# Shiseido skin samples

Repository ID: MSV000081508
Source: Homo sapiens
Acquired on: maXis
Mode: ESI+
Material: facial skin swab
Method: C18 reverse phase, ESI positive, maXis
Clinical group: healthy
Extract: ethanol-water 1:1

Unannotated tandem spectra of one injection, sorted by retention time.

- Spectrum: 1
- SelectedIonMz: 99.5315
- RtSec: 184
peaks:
88.024(74),90.947(29),97.030(100)
$$$$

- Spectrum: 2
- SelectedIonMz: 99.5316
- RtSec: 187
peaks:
79.018(16),88.022(100),91.024(12),91.879(5),97.006(9),
97.029(60)
$$$$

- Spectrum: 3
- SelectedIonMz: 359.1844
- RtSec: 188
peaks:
221.923(28),255.874(24),268.909(27),271.132(24),280.908(32),
288.892(29),310.080(28),321.041(29),328.105(26),359.184(100)
$$$$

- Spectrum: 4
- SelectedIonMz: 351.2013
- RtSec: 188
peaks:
101.063(53),109.069(41),271.913(63),306.899(41),314.875(69),
316.872(41),322.895(61),323.882(61),332.890(43),349.195(100)
$$$$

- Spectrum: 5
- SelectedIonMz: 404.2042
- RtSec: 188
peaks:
212.922(43),263.826(38),273.859(57),283.869(44),306.843(77),
332.159(55),350.872(68),370.881(100),381.173(59),387.846(70)
$$$$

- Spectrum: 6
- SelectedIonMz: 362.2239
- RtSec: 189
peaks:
87.042(7),89.060(58),133.085(100),134.091(8),155.096(8),
177.113(64),199.124(7),221.138(13),265.165(10),283.174(25)
$$$$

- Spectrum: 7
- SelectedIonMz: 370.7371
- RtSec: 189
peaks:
89.060(100),107.070(12),133.086(64),144.076(15),155.098(12),
177.113(59),188.102(12),221.139(22),232.128(10),283.172(47)
$$$$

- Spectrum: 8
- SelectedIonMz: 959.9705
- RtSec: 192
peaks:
332.300(4),726.167(7),738.223(4),769.045(4),788.123(4),
858.118(5),871.874(6),957.989(4),958.085(4),959.964(100)
$$$$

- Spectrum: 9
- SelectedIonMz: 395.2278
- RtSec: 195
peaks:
89.060(63),133.083(100),144.080(38),177.127(35),221.142(55),
303.368(38),362.128(30),377.309(29),383.346(33),393.214(85)
$$$$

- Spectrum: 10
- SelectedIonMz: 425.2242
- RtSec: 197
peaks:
89.058(30),133.087(63),177.112(22),221.141(10),232.127(10),
239.156(7),262.128(8),283.174(17),417.242(9),425.224(100)
$$$$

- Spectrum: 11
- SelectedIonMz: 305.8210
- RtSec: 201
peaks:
181.070(62),195.110(54),227.058(78),250.991(70),262.196(75),
271.137(100),278.996(67),281.181(54),284.184(52),298.975(76)
$$$$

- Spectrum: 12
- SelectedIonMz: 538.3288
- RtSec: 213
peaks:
89.062(38),133.087(100),175.103(58),177.113(41),194.940(36),
283.178(94),285.057(47),298.882(41),452.779(47),514.488(48)
$$$$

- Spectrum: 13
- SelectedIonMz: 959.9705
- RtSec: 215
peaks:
259.046(12),512.806(13),632.204(11),791.158(14),859.239(13),
886.751(11),893.096(13),894.616(14),920.604(11),959.964(100)
$$$$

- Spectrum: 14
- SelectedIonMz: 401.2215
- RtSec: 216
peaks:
89.060(100),132.074(18),133.086(82),174.070(27),177.110(58),
196.084(21),199.123(17),221.140(27),262.127(26),283.178(21)
$$$$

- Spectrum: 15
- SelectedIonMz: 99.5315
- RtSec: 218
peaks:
82.012(34),88.022(82),90.526(100)
$$$$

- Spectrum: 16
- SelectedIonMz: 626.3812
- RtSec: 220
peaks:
87.045(17),89.062(48),133.085(100),134.091(15),175.091(15),
177.114(69),221.137(28),265.166(21),371.228(18),552.206(16)
$$$$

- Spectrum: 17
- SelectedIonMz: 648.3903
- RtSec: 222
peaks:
89.060(34),113.064(9),131.074(11),133.087(100),175.100(15),
177.113(50),199.127(10),219.124(11),221.138(23),239.149(14)
$$$$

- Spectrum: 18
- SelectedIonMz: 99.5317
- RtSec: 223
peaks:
80.993(94),93.480(40),97.530(23),99.532(100)
$$$$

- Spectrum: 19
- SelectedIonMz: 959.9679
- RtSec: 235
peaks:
195.066(12),360.109(9),459.126(9),461.107(10),658.662(9),
773.616(12),885.719(9),899.993(12),903.604(9),959.971(100)
$$$$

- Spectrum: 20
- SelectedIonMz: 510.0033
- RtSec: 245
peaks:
89.060(50),133.085(42),145.085(21),177.110(40),283.175(16),
451.489(12),498.491(52),507.285(13),507.497(100),507.990(20)
$$$$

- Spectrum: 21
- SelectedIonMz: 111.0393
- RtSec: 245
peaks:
79.018(61),88.022(100),100.055(26),108.026(27)
$$$$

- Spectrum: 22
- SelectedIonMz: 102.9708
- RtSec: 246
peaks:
79.018(18),84.960(100),85.962(6),88.024(22),91.028(12),
102.970(14)
$$$$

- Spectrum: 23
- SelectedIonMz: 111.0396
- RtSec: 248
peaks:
77.999(17),79.017(31),87.013(9),88.023(100),96.008(16),
97.028(60),99.013(28),100.010(8),100.031(39),108.956(9)
$$$$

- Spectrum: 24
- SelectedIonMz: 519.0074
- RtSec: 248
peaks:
175.980(21),277.110(20),354.672(20),380.136(21),442.491(23),
451.955(19),498.510(87),498.994(38),507.503(100),508.005(24)
$$$$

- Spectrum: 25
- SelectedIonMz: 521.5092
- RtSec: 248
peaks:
89.059(17),189.041(19),451.485(21),498.498(74),503.089(15),
507.496(100),508.002(36),509.991(14),510.996(13),519.819(19)
$$$$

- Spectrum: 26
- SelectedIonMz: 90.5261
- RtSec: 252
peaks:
79.018(72),80.017(48),88.023(100),88.046(10),89.025(42)
$$$$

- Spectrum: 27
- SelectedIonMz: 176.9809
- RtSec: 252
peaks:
106.963(19),116.999(15),133.062(21),133.977(16),140.956(24),
142.987(19),157.972(15),158.972(31),159.987(17),176.982(100)
$$$$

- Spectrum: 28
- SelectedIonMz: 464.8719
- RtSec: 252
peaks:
207.053(39),332.865(49),392.804(41),410.846(37),428.853(69),
442.793(36),446.856(100),447.862(74),461.818(37),464.877(47)
$$$$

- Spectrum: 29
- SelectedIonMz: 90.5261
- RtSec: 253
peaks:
79.018(46),81.014(15),88.023(100)
$$$$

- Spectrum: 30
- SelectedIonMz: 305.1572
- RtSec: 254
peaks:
165.889(10),199.126(8),254.167(14),258.146(12),265.928(11),
275.141(9),277.918(12),282.933(8),286.897(8),305.159(100)
$$$$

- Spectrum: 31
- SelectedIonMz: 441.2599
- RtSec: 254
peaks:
196.087(30),210.113(35),234.109(28),259.152(24),262.921(24),
330.872(27),395.854(27),407.964(27),421.861(24),441.256(100)
$$$$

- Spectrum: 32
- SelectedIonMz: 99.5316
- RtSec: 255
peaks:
79.016(64),81.015(24),83.016(14),87.006(19),88.025(61),
96.993(23),97.029(100)
$$$$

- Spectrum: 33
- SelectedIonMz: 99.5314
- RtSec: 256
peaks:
79.017(26),87.006(25),88.024(49),89.021(33),97.010(31),
97.029(100)
$$$$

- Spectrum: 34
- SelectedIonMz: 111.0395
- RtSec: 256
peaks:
79.018(82),87.004(90),88.022(100),90.006(63),91.868(7),
96.011(30),97.029(83),99.012(92),100.028(13)
$$$$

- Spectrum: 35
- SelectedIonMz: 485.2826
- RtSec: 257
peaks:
131.108(18),133.086(17),147.104(21),177.114(23),203.097(21),
411.200(20),464.879(20),482.785(19),482.826(17),485.284(100)
$$$$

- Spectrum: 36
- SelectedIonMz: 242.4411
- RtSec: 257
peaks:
165.026(42),167.928(47),193.951(44),198.913(30),205.923(53),
216.042(23),221.929(99),222.932(39),239.936(100),240.934(37)
$$$$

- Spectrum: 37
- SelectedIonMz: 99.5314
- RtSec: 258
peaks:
78.928(7),79.017(23),82.020(6),87.003(10),88.023(100),
97.030(41)
$$$$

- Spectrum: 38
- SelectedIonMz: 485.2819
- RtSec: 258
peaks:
256.881(27),262.926(32),292.902(27),343.865(33),428.859(57),
442.172(28),446.859(29),455.483(28),466.880(28),485.289(100)
$$$$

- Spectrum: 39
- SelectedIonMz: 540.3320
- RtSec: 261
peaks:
103.074(22),133.088(19),311.989(13),445.418(14),449.471(15),
498.496(39),507.501(100),519.014(14),536.816(16),538.288(18)
$$$$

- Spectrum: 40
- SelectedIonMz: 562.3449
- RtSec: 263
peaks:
103.075(64),147.108(100),240.113(49),283.094(47),325.888(66),
363.095(56),383.326(48),408.831(47),489.273(47),549.942(50)
$$$$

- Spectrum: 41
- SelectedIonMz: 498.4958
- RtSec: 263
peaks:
113.968(41),226.173(37),229.944(50),251.083(41),382.193(37),
386.890(40),447.833(38),465.473(41),469.240(44),498.492(100)
$$$$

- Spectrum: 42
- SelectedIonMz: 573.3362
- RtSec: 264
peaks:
253.915(15),273.919(15),293.904(18),329.881(15),351.239(16),
364.841(19),452.068(17),490.807(15),570.328(19),573.329(100)
$$$$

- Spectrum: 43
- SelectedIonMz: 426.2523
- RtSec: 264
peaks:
187.153(33),199.092(35),224.129(36),239.940(33),264.884(32),
265.848(43),339.383(36),410.292(37),424.213(34),426.254(100)
$$$$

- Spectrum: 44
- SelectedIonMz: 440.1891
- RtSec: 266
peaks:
186.988(15),214.984(14),232.998(11),293.022(12),349.007(14),
367.019(12),388.182(10),431.180(29),431.692(14),440.187(100)
$$$$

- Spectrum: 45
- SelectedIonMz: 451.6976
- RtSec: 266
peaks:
170.999(14),205.000(13),214.990(13),367.018(12),431.179(15),
432.187(11),436.530(10),440.184(100),440.684(20),441.191(19)
$$$$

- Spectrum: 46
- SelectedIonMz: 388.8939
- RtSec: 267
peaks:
238.875(21),292.905(19),300.909(20),328.924(19),352.865(21),
368.879(46),370.885(100),371.881(25),387.241(19),388.897(45)
$$$$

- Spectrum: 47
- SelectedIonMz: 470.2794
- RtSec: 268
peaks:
87.080(22),103.073(36),229.135(19),348.120(20),367.026(19),
441.489(23),448.853(23),462.895(26),467.179(21),470.278(100)
$$$$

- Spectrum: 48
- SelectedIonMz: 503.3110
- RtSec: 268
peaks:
103.074(100),133.091(40),147.100(44),173.095(60),177.112(74),
240.121(37),328.987(41),447.469(42),463.242(64),485.571(57)
$$$$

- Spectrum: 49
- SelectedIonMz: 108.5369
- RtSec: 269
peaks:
86.996(30),87.058(12),88.024(100),89.965(29),95.055(26)
$$$$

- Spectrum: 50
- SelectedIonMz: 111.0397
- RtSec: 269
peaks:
79.017(22),87.004(18),87.935(6),88.024(100),96.008(9),
97.027(33),98.950(4),99.016(20),100.027(9)
$$$$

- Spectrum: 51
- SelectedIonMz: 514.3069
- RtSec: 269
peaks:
117.089(7),147.103(12),251.912(10),392.857(7),393.868(7),
430.793(7),511.294(13),511.798(17),512.292(9),514.305(100)
$$$$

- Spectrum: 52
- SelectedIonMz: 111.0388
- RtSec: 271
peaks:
74.978(71),87.002(99),88.023(60),97.028(60),98.942(12),
99.014(100)
$$$$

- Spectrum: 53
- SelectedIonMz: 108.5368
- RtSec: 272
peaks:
79.017(72),87.005(51),88.023(100),97.029(93),99.011(15),
101.096(10)
$$$$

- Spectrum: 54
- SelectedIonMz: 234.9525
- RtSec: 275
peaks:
119.085(12),145.015(10),153.091(7),154.957(10),180.925(15),
184.940(12),198.932(23),229.067(17),230.929(10),234.951(100)
$$$$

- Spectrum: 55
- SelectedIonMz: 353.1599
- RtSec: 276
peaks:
123.036(8),127.076(11),199.150(8),240.903(8),263.849(9),
273.879(10),281.932(8),308.908(9),346.928(11),353.159(100)
$$$$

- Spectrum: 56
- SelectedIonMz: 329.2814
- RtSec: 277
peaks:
130.086(63),256.875(30),266.253(100),276.917(39),280.930(39),
281.887(41),294.917(54),306.994(32),312.919(34),313.210(36)
$$$$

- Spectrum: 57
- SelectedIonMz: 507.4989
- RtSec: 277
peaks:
89.058(19),103.074(54),118.091(20),236.957(15),238.132(15),
293.897(15),348.891(14),498.494(77),505.298(32),507.497(100)
$$$$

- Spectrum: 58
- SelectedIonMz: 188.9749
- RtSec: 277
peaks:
134.944(12),136.939(13),141.020(9),144.011(14),161.011(8),
162.003(12),166.998(15),170.962(20),185.000(11),188.974(100)
$$$$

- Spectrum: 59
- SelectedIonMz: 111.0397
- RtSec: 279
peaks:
87.003(30),88.023(100),99.012(37),100.031(14),108.956(22)
$$$$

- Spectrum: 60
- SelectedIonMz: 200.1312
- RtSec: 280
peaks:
122.011(59),155.972(33),176.065(38),176.981(50),181.990(49),
191.085(44),200.129(100)
$$$$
